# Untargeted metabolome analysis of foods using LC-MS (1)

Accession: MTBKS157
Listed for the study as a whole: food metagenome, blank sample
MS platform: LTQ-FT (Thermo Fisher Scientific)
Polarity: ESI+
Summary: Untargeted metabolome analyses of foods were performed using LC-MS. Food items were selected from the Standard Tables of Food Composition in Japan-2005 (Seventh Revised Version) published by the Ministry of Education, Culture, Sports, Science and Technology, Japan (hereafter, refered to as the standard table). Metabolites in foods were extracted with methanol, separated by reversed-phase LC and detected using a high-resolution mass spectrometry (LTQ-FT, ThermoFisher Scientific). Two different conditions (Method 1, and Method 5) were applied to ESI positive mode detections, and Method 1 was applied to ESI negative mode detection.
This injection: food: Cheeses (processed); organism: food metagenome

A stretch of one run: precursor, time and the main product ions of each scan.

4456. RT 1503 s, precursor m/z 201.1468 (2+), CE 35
strong (>30%): 288.3189
medium (5-30%): 86.0282 175.1406 227.0694
weak (<5%): 192.3512 289.3806

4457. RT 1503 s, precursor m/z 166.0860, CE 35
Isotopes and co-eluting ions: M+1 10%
strong (>30%): 119.9582
medium (5-30%): 148.8960
weak (<5%): 147.8332

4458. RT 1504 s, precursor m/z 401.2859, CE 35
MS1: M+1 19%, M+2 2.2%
strong (>30%): 175.0688 176.0388 366.2498 367.3207 385.2998
medium (5-30%): 158.1036 200.1552 226.9514 227.9878 270.0666 271.2391 384.2566
weak (<5%): 130.0655 156.9749 159.1654 199.0816 225.1299 228.9970 232.0285 244.2043 254.1992 272.3016 288.1963 289.2532 299.3493 323.4006 340.0606 348.3286 368.3275 379.3354 383.1554 389.6604 392.3519 393.2814 394.3804

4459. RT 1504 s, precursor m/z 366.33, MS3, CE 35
strong (>30%): 305.3090 306.2884 322.4189 348.3400
medium (5-30%): 288.3231 307.3042 349.3458
weak (<5%): 114.1475 130.1818 158.1322 208.0356 209.2246 211.3061 252.0786 263.3556 331.2103 338.2971

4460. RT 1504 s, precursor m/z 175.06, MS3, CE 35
strong (>30%): 116.0013 129.9582 156.9949 158.0563
medium (5-30%): 59.9058
weak (<5%): 72.1161 111.9221 114.0523 133.2180 139.9388 141.1175

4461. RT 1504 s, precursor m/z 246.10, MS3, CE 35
strong (>30%): 133.0111 229.0997
medium (5-30%): 228.3012
weak (<5%): 85.9968 201.0408 211.2308

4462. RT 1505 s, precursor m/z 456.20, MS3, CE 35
strong (>30%): 246.1803 438.3121 439.2243
medium (5-30%): 133.0173 229.0636 324.0971 410.2840
weak (<5%): 226.0267 228.3410 295.9760 343.1421 355.3407 385.6327 393.4743

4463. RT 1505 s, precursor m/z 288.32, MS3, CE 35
strong (>30%): 175.1537 270.3163 271.2800
medium (5-30%): 156.1017 157.0727 228.2337 229.2052 253.2531
weak (<5%): 116.1046 131.2375 140.0605 158.0886 211.1840 225.2945 242.3110 254.2294

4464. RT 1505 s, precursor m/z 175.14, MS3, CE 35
strong (>30%): 157.0697 158.1286
medium (5-30%): 59.9285 70.0411 112.0482 116.0252 130.0444 132.7296
weak (<5%): 113.9090 114.8022 140.1278

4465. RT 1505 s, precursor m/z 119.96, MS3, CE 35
strong (>30%): 93.0515 103.0665

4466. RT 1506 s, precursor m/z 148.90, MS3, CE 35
strong (>30%): 130.9682
medium (5-30%): 87.1861 121.2017

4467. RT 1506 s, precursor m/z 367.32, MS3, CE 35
strong (>30%): 306.2988 307.3229 323.5184 349.2747 350.1844
medium (5-30%): 207.2140 252.1364 305.6664 322.8858
weak (<5%): 113.9592 130.0015 156.1689 158.9906 190.2355 200.1266 209.2780 212.3618 236.2848 239.2379 247.0390 253.9554 264.5098 281.0930 289.1566 308.4573 324.3505 332.2619 333.4586 339.7047

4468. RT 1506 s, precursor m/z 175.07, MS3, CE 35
strong (>30%): 130.0852 156.9741 158.1078
medium (5-30%): 59.8630 115.8433
weak (<5%): 70.1680 103.9782 112.1518 113.0735 114.1934 133.1762 140.1638

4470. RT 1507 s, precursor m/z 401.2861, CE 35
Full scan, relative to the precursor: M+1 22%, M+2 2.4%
strong (>30%): 175.1301 366.3052 384.3979
medium (5-30%): 157.9843 199.1201 227.0233 271.2283 365.3433 383.4319
weak (<5%): 130.0159 157.0304 228.0318 252.2656 288.2888 348.3301 359.2446 367.4509 390.6711

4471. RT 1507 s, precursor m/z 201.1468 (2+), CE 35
strong (>30%): 288.3351
medium (5-30%): 86.0193 175.0637 226.9906
weak (<5%): 192.3956

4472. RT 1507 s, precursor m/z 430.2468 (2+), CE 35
strong (>30%): 421.9514
medium (5-30%): 356.1128 373.8238 407.6695 412.6596 413.3655 731.4302
weak (<5%): 243.1666 244.1184 324.4238 338.5680 347.1782 350.7766 364.9746 395.0121 398.8028 403.7325 404.3347 596.4135 599.4189 602.4655 603.4857 711.5179 713.5568 714.5727 728.4499 732.5386

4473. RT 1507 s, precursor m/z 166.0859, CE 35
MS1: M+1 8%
strong (>30%): 119.9431
medium (5-30%): 148.9263
weak (<5%): 147.8074

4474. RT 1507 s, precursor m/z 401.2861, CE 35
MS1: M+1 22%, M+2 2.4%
strong (>30%): 175.0668 366.3557 367.4065 384.2725 385.4087
medium (5-30%): 158.0445 176.1536 199.1907 227.0304 228.2606 270.0582 271.2172 383.2498 389.9847
weak (<5%): 130.1115 157.0387 158.9686 200.1598 225.1831 232.1781 244.0862 253.1782 254.2662 272.1296 288.3229 289.1970 299.3005 318.6765 323.3841 342.3060 356.2331 360.3940 368.3927 374.6592 390.6579

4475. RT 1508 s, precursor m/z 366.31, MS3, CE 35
strong (>30%): 305.3254 306.3330 322.4209 348.2564 349.3171
medium (5-30%): 114.2207 158.0964 208.2618 252.1055 288.3144
weak (<5%): 111.9621 130.2115 192.1513 194.2402 206.0800 209.1775 223.0184 227.2966 231.9975 262.2150 263.3347 264.5716 307.2689 331.2625 332.3316 338.3926

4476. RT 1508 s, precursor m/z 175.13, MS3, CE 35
strong (>30%): 115.9473 157.0165 158.0580
medium (5-30%): 59.8945 112.0605 129.9796
weak (<5%): 70.0175 114.0601 140.1374

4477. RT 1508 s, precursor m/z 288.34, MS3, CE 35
strong (>30%): 175.0334 271.2877
medium (5-30%): 156.0753 157.0110 158.0598 228.1393 229.1683 253.1617 270.1386
weak (<5%): 115.0040 140.0720 211.2466 225.2498 242.2968 254.1061

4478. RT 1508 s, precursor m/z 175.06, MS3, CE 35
strong (>30%): 115.9704 130.1390 157.1231 157.9784
medium (5-30%): 59.9181 70.1680 71.8767 111.9953
weak (<5%): 114.0406 140.2006

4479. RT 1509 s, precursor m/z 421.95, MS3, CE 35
strong (>30%): 413.2141
medium (5-30%): 324.9691 338.6295 347.4532 356.4392 365.3549 398.7949 399.4176 404.2809 413.9404
weak (<5%): 132.0491 241.0709 243.1582 244.1331 276.3351 308.2271 315.7693 320.7444 329.9184 332.9977 339.3141 340.2550 342.3896 343.3475 348.5965 359.4225 369.3023 372.1380 390.0235 390.8540 394.1533 395.7441

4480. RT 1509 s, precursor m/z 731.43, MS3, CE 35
strong (>30%): 713.5431
medium (5-30%): 454.2302 483.3169 547.4584 564.4317 565.4246 582.6766 600.5106 660.8183 695.6885 714.5546
weak (<5%): 258.3398 261.0988 294.1591 321.4144 337.3468 343.1439 357.3899 358.2401 375.3347 408.3977 419.3372 421.0079 426.5882 452.6551 471.1891 473.9521 546.0392 555.4274 583.6452 584.4216 595.5356 602.7476 618.1422 650.7186 659.6906

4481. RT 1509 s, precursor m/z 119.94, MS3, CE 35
strong (>30%): 92.9819 103.1755
medium (5-30%): 90.9034 93.6265

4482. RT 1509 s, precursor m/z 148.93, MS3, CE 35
strong (>30%): 130.9242

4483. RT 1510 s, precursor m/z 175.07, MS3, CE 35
strong (>30%): 116.0434 129.9921 157.0152 158.0790
medium (5-30%): 59.9838
weak (<5%): 69.8513 72.1139 112.0316 112.8632 114.0897 132.9620 139.9190

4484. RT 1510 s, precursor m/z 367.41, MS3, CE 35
strong (>30%): 306.2267 307.2720 323.2711 349.2929 350.2950
medium (5-30%): 158.0494 208.4764 252.2141
weak (<5%): 114.2755 116.8204 139.0400 206.2726 207.2318 209.9470 253.0501 261.2155 264.1921 265.2098 289.3547 332.4197 339.3087

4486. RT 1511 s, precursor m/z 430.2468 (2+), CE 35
strong (>30%): 421.9420
medium (5-30%): 347.1458 356.0557 412.7025 413.4312 731.4125
weak (<5%): 240.3048 244.0719 324.4700 333.4384 338.5631 347.9434 356.9623 365.0727 373.8470 390.2471 399.0214 404.1302 407.6003 467.4322 485.5023 582.5795 599.5361 602.4024 711.4439 713.4705 714.5092 728.5010 732.4304

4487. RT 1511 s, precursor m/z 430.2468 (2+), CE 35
strong (>30%): 421.9772
medium (5-30%): 356.0588 412.7323 413.4628 422.8604 731.4972
weak (<5%): 129.0240 243.1906 244.1362 324.5930 333.2383 338.6935 347.3581 357.1552 364.7969 365.5968 373.8933 399.0347 403.6884 407.4292 467.4095 485.5807 579.4341 582.4232 596.4085 599.4388 602.5302 603.5345 711.4711 712.5057 713.5086 714.4590 728.4540 729.4891 732.5522

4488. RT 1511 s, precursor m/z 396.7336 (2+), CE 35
strong (>30%): 388.2629 664.4502
medium (5-30%): 388.9134 551.3865 665.4582
weak (<5%): 129.0232 147.0776 197.1774 225.1663 309.6173 371.3026 379.4977 405.3015 422.3107 423.5995 490.0292 499.4099 518.4333 533.3307 552.4019 610.4432 611.5356 628.5711 629.4349 646.5560 647.6148

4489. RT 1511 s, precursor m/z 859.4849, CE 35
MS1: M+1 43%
strong (>30%): 467.3450 602.4844 728.4615 731.5122 841.5886 842.6503
medium (5-30%): 357.3863 386.3980 471.3790 485.5165 565.4991 581.4230 582.4671 599.4374 693.5504 696.5252 710.4797 711.5668 713.5358 746.5706 824.5136
weak (<5%): 258.1730 321.3326 339.2906 453.3812 454.4914 564.3473 567.4778 583.4413 584.4985 611.3796 629.5109 729.6364 741.4929 806.5453 823.5803

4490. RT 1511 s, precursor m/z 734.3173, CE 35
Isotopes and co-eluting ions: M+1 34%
strong (>30%): 570.3104 571.2135 588.2361 589.3343
medium (5-30%): 346.1979 358.1747 359.0342 440.3091 457.1838 458.2394 475.3440 476.2582 505.2766 552.1588 553.2863 560.3159 561.3281 699.6425 717.4915
weak (<5%): 231.0595 245.0756 260.2017 344.4272 347.2331 442.2015 448.4460 455.3708 460.2455 469.8687 504.3192 507.5200 535.3207 543.1787 681.1465 682.3484 716.3742

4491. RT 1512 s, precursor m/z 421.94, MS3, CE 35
strong (>30%): 413.1500
medium (5-30%): 243.0738 276.4211 315.8756 324.7734 338.6640 339.2649 347.1550 347.8641 356.2557 356.9593 365.3753 390.3149 395.3652 398.8495 399.5322 404.0948 404.8060 413.9423
weak (<5%): 213.2214 225.0573 241.3745 244.0838 260.9897 267.3770 269.1934 290.1975 299.1732 333.2177 333.8375 342.3542 348.8611 363.5153 369.4438 375.2653 381.5334

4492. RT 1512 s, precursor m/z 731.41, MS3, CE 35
strong (>30%): 713.4601
medium (5-30%): 321.2836 547.2596 564.3766 582.4598 600.4139 696.5707
weak (<5%): 243.0732 257.9036 260.8346 309.0599 351.1292 367.0377 368.8126 369.5588 375.1298 436.4476 453.2971 454.5139 456.3383 471.4706 474.4288 504.1642 565.1153 597.6332 602.4682 618.6078 650.7070 667.3729 678.5181 695.3847 714.6250

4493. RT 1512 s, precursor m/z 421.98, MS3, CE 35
strong (>30%): 413.1948
medium (5-30%): 324.9201 338.7403 347.3988 356.4674 365.5279 395.3511 399.0703 404.2408 413.8940
weak (<5%): 214.2847 243.1676 244.2492 276.2163 276.9331 290.3651 292.3764 315.7248 332.7963 339.4473 342.4714 348.2790 357.2929 369.5878 373.3904 381.7825 388.0738 390.3976 391.1255 405.0741 407.9273

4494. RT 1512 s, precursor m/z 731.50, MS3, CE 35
strong (>30%): 713.5771
medium (5-30%): 351.5237 357.3214 408.4416 547.2180 564.2303 565.3251 582.3470 600.3527 695.5785
weak (<5%): 260.8863 293.0039 339.1213 343.3629 355.1976 369.4092 393.6250 436.1613 447.3923 453.2913 454.3878 457.0113 464.5090 474.5010 501.4129 537.3682 579.5900 581.2729 602.5048 650.7722 660.4866 663.9096 678.0262 696.3143

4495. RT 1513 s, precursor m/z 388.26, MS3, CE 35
strong (>30%): 146.9581 197.2168 225.0388 294.1904 371.0273 379.6582
medium (5-30%): 119.9932 226.2017 240.1286 277.1061 283.2514 295.1193 297.2109 306.4222 314.9375 323.6108 334.4498 337.7305 354.1598 356.6326 357.5297 365.2029 366.1995 370.2130 380.4509
weak (<5%): 196.0071 217.2237 222.1511 223.3207 276.2758 324.2203 348.2999 360.2927 361.3171 369.2590 381.4238

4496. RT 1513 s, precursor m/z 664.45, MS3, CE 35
strong (>30%): 422.4415 518.4093
medium (5-30%): 371.2587 500.2723 551.4183 628.6662 646.5886
weak (<5%): 215.1097 231.1931 240.0537 243.3282 276.1808 277.3323 294.3367 372.3498 387.2238 415.2645 519.6307 533.6995 536.6318 618.4096 629.4856 647.5910

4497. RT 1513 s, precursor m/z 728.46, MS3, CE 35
strong (>30%): 693.2538 710.5858 711.5549
medium (5-30%): 435.3936 453.3293 467.5044 471.3476 497.4511 501.3441 511.8777 547.2477 565.3956 581.6848 600.1609 609.6865 624.6575 639.5816 640.2667 649.4813 675.3814 694.5775
weak (<5%): 241.5168 258.1674 351.4454 436.3610 438.4149 449.5865 485.4178 533.5942 564.2412 570.4429 583.3838 592.2914 647.5250 666.3476 674.7474
